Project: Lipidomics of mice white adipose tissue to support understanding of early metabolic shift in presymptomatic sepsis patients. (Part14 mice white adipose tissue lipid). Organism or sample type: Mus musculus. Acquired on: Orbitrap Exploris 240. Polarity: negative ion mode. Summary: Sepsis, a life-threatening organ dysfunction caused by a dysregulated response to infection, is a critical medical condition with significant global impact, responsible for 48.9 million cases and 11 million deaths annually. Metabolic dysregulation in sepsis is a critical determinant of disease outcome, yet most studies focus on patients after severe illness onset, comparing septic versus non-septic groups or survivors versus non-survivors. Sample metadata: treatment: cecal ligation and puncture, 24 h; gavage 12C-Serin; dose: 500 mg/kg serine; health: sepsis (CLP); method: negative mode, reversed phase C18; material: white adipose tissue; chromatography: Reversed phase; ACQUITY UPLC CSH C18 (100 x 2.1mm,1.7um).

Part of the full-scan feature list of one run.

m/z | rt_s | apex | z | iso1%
715.033 | 125 | 1.4e5 | - | -
464.163 | 125 | 6.2e5 | 1 | 27
445.238 | 125 | 3.0e5 | - | -
852.231 | 125 | 2.7e5 | 1 | 48
727.104 | 125 | 2.1e5 | 1 | 69
542.179 | 125 | 1.6e5 | - | -
862.260 | 125 | 1.5e5 | - | -
712.028 | 126 | 3.3e5 | 1 | 48
702.000 | 126 | 2.4e5 | 1 | 61
365.884 | 126 | 1.3e5 | - | -
684.079 | 127 | 1.4e5 | - | -
256.955 | 127 | 4.8e5 | - | -
655.977 | 127 | 1.4e5 | - | -
209.834 | 127 | 1.2e5 | - | -
647.945 | 127 | 1.2e5 | - | -
210.950 | 128 | 5.9e5 | - | -
219.845 | 128 | 5.7e5 | - | -
577.085 | 128 | 4.3e5 | 1 | 45
596.010 | 128 | 4.3e5 | 1 | 45
207.837 | 128 | 3.9e5 | - | -
205.840 | 128 | 3.6e5 | - | -
221.842 | 128 | 3.4e5 | - | -
585.981 | 128 | 2.4e5 | - | -
341.049 | 128 | 2.4e5 | - | -
587.978 | 128 | 1.9e5 | - | -
229.921 | 128 | 1.5e5 | - | -
229.874 | 128 | 1.4e5 | - | -
303.940 | 128 | 1.2e5 | - | -
257.819 | 128 | 1.1e5 | - | -
215.868 | 129 | 2.7e5 | - | -
217.866 | 129 | 2.4e5 | - | -
299.002 | 129 | 2.2e5 | - | -
606.038 | 129 | 2.1e5 | 1 | 47
502.137 | 129 | 1.2e5 | - | -
494.105 | 129 | 8.2e5 | 1 | 24
493.242 | 129 | 2.5e5 | 1 | 26
225.897 | 129 | 1.7e5 | - | -
477.141 | 129 | 1.7e5 | - | -
239.949 | 129 | 1.5e5 | - | -
207.976 | 129 | 1.4e5 | - | -
488.116 | 129 | 1.4e5 | - | -
671.099 | 130 | 7.5e5 | 1 | 57
523.061 | 130 | 4.8e5 | 1 | 40
458.128 | 130 | 4.5e5 | - | -
452.139 | 130 | 2.6e5 | - | -
371.066 | 131 | 1.1e6 | 1 | 32
595.101 | 131 | 9.1e5 | 1 | 55
417.244 | 131 | 4.8e5 | 1 | 22
542.179 | 131 | 3.3e5 | - | -
731.066 | 131 | 1.2e5 | 1 | 54
802.094 | 131 | 1.2e5 | 1 | 45
429.266 | 131 | 2.9e5 | 1 | 28
320.886 | 131 | 2.9e5 | - | -
305.216 | 131 | 2.3e5 | - | -
688.110 | 131 | 1.6e5 | - | -
343.994 | 131 | 1.4e5 | - | -
357.014 | 131 | 1.2e5 | - | -
337.205 | 131 | 1.2e5 | - | -
421.226 | 132 | 1.1e6 | 1 | 24
339.200 | 132 | 1.0e6 | 1 | 19
735.520 | 132 | 9.2e5 | 1 | 40
474.192 | 132 | 8.0e5 | 1 | 28
297.153 | 132 | 7.8e5 | 1 | 16
604.150 | 132 | 6.3e5 | 1 | 29
265.148 | 132 | 5.2e5 | 1 | 13
365.246 | 132 | 4.9e5 | 1 | 16
277.184 | 132 | 4.8e5 | 1 | 19
672.137 | 132 | 4.6e5 | 1 | 30
1358.055 | 132 | 4.5e5 | 1 | 69
253.217 | 132 | 3.4e5 | - | -
683.504 | 132 | 3.0e5 | 1 | 51
751.514 | 132 | 3.0e5 | - | -
291.200 | 132 | 3.0e5 | 1 | 16
372.901 | 132 | 3.0e5 | - | -
787.427 | 132 | 2.9e5 | 1 | 31
725.493 | 132 | 2.9e5 | 1 | 43
293.179 | 132 | 2.5e5 | 1 | 17
309.174 | 132 | 2.4e5 | - | -
248.900 | 132 | 2.2e5 | - | -
997.811 | 132 | 2.0e5 | 1 | 61
734.522 | 132 | 2.0e5 | - | -
740.124 | 132 | 1.9e5 | - | -
784.426 | 132 | 1.9e5 | - | -
785.426 | 132 | 1.8e5 | - | -
375.275 | 132 | 1.7e5 | - | -
575.197 | 132 | 1.7e5 | - | -
786.428 | 132 | 1.6e5 | - | -
310.870 | 132 | 1.6e5 | - | -
513.134 | 132 | 1.6e5 | - | -
353.200 | 132 | 1.5e5 | - | -
649.108 | 132 | 1.5e5 | - | -
620.122 | 132 | 1.4e5 | 1 | 43
781.427 | 132 | 1.4e5 | - | -
711.078 | 132 | 1.3e5 | - | -
412.192 | 132 | 1.3e5 | - | -
724.458 | 132 | 1.3e5 | - | -
440.889 | 133 | 3.6e5 | - | -
495.221 | 133 | 2.8e5 | - | -
513.226 | 133 | 1.7e5 | - | -
378.918 | 133 | 1.3e5 | - | -
446.845 | 133 | 1.2e5 | - | -
373.045 | 133 | 4.0e5 | 1 | 27
429.195 | 133 | 2.9e5 | - | -
353.142 | 133 | 1.7e5 | - | -
239.903 | 133 | 1.3e5 | - | -
803.397 | 134 | 3.9e5 | 1 | 51
801.399 | 134 | 2.7e5 | - | -
802.401 | 134 | 2.3e5 | - | -
431.032 | 134 | 2.3e5 | 1 | 38
807.394 | 134 | 1.2e5 | - | -
464.163 | 134 | 9.8e5 | 1 | 29
458.128 | 134 | 5.9e5 | 1 | 24
465.207 | 134 | 2.2e5 | - | -
859.345 | 134 | 1.9e5 | 1 | 75
477.140 | 134 | 1.8e5 | - | -
456.862 | 134 | 1.3e5 | - | -
378.858 | 134 | 1.3e5 | - | -
532.150 | 134 | 1.2e5 | - | -
205.988 | 134 | 1.2e5 | - | -
303.233 | 135 | 7.9e5 | 1 | 20
494.105 | 135 | 6.3e5 | 1 | 24
300.026 | 135 | 3.8e5 | - | -
452.139 | 135 | 3.1e5 | - | -
301.023 | 135 | 2.3e5 | - | -
382.145 | 135 | 1.6e5 | - | -
239.949 | 135 | 1.6e5 | - | -
449.043 | 135 | 1.5e5 | 1 | 43
488.116 | 135 | 1.5e5 | - | -
494.160 | 135 | 1.4e5 | - | -
517.241 | 135 | 1.4e5 | - | -
1045.172 | 135 | 1.4e5 | - | -
484.132 | 135 | 1.3e5 | - | -
513.117 | 135 | 1.2e5 | - | -
666.005 | 136 | 6.9e5 | 1 | 60
584.078 | 136 | 6.5e5 | 1 | 51
717.105 | 136 | 3.8e5 | - | -
464.075 | 136 | 3.1e5 | - | -
718.105 | 136 | 3.0e5 | 1 | 72
561.054 | 136 | 2.7e5 | 1 | 40
466.071 | 136 | 2.1e5 | - | -
474.103 | 136 | 1.9e5 | - | -
414.059 | 136 | 1.4e5 | - | -
1043.171 | 136 | 1.4e5 | - | -
476.100 | 136 | 1.2e5 | - | -
515.114 | 136 | 1.2e5 | - | -
512.166 | 136 | 1.2e5 | - | -
655.976 | 136 | 1.0e6 | 1 | 54
637.051 | 136 | 6.5e5 | 1 | 53
680.058 | 136 | 2.8e5 | 1 | 60
484.306 | 136 | 2.5e5 | - | -
493.242 | 136 | 2.4e5 | 1 | 36
225.897 | 136 | 2.0e5 | - | -
416.056 | 136 | 1.9e5 | - | -
655.065 | 136 | 1.7e5 | 1 | 54
659.969 | 136 | 1.6e5 | - | -
785.092 | 137 | 9.6e5 | 1 | 56
707.076 | 137 | 4.5e5 | 1 | 65
734.095 | 137 | 4.0e5 | 1 | 65
645.948 | 137 | 3.4e5 | 1 | 46
217.866 | 137 | 2.3e5 | - | -
591.119 | 137 | 1.9e5 | 1 | 35
231.917 | 137 | 1.3e5 | - | -
651.105 | 138 | 9.9e5 | 1 | 50
805.993 | 138 | 8.2e5 | 1 | 69
816.021 | 138 | 5.1e5 | 1 | 63
670.029 | 138 | 4.1e5 | 1 | 52
221.025 | 138 | 3.1e5 | - | -
537.114 | 138 | 1.9e5 | 1 | 54
573.089 | 138 | 1.5e5 | - | -
261.892 | 138 | 1.5e5 | - | -
672.005 | 138 | 9.7e5 | 1 | 55
653.080 | 138 | 8.8e5 | 1 | 48
682.035 | 138 | 6.4e5 | 1 | 22
210.950 | 138 | 6.0e5 | - | -
219.845 | 138 | 5.7e5 | - | -
787.066 | 138 | 5.4e5 | 1 | 64
221.842 | 138 | 3.8e5 | - | -
663.973 | 138 | 3.0e5 | 1 | 50
683.057 | 138 | 2.9e5 | 1 | 48
797.962 | 138 | 2.2e5 | 1 | 55
691.953 | 138 | 2.1e5 | 1 | 47
701.982 | 138 | 2.1e5 | 1 | 52
795.964 | 138 | 2.0e5 | 1 | 74
299.002 | 138 | 1.9e5 | - | -
229.921 | 138 | 1.6e5 | - | -
502.137 | 138 | 1.3e5 | - | -
256.955 | 139 | 4.8e5 | - | -
205.840 | 139 | 3.0e5 | - | -
215.868 | 139 | 2.8e5 | - | -
660.000 | 139 | 2.5e5 | - | -
341.049 | 139 | 2.2e5 | - | -
662.979 | 139 | 1.5e5 | - | -
229.874 | 139 | 1.4e5 | - | -
255.822 | 139 | 1.2e5 | - | -
209.834 | 139 | 1.2e5 | - | -
207.837 | 140 | 3.1e5 | - | -
234.761 | 140 | 1.7e5 | - | -
583.986 | 141 | 7.9e5 | - | -
608.986 | 141 | 7.4e5 | - | -
619.015 | 141 | 3.1e5 | - | -
